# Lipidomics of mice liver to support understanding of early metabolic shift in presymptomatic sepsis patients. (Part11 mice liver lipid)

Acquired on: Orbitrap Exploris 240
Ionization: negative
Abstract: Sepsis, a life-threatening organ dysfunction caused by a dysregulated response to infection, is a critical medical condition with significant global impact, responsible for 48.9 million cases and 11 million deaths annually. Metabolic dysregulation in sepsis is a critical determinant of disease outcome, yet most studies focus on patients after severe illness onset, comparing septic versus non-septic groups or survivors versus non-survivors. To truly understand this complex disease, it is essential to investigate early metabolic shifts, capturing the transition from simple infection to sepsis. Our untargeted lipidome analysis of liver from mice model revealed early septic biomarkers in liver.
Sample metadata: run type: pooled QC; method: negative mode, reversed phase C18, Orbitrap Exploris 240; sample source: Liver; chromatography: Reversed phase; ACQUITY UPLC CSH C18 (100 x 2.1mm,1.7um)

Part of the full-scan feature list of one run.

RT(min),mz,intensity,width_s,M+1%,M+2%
8.97,803.104,2.3e5,8,-,-
8.99,1206.494,2.2e5,11,-,-
8.99,1050.151,1.9e5,11,-,-
9.00,775.596,6.1e5,9,44,-
9.00,998.085,4.0e5,12,55,-
9.00,937.554,2.1e5,11,-,-
9.00,788.580,1.6e5,8,-,-
9.01,202.079,9.7e5,14,14,-
9.01,493.242,8.7e5,45,-,-
9.01,507.121,3.1e5,8,-,-
9.01,1144.525,2.8e5,12,66,-
9.01,962.553,2.6e5,11,-,-
9.01,992.571,2.0e5,10,86,45
9.01,1041.080,1.7e5,10,91,77
9.02,1008.549,1.3e6,11,55,24
9.02,868.562,8.2e5,10,51,41
9.02,461.116,7.5e5,8,33,27
9.02,1014.566,6.5e5,12,58,19
9.02,863.163,5.0e5,8,78,75
9.02,930.554,4.3e5,10,53,22
9.02,895.582,3.1e5,11,65,-
9.02,1138.507,2.8e5,11,44,31
9.02,982.116,2.6e5,8,-,-
9.02,203.087,2.4e5,11,-,-
9.02,842.591,2.0e5,12,-,-
9.02,1066.512,1.9e5,10,72,53
9.03,1006.122,9.1e5,9,69,72
9.03,889.197,7.3e5,9,83,77
9.03,1076.537,6.2e5,12,67,33
9.03,933.204,4.0e5,9,90,96
9.03,595.099,3.2e5,7,43,40
9.03,983.115,2.8e5,8,57,31
9.03,1031.158,2.5e5,9,30,-
9.03,668.142,2.4e5,10,-,-
9.03,1000.085,1.8e5,12,-,-
9.03,669.140,1.7e5,9,52,-
9.04,943.184,1.5e6,11,87,107
9.04,977.171,9.5e5,11,78,73
9.04,655.068,5.4e5,8,57,49
9.04,745.118,4.4e5,8,67,60
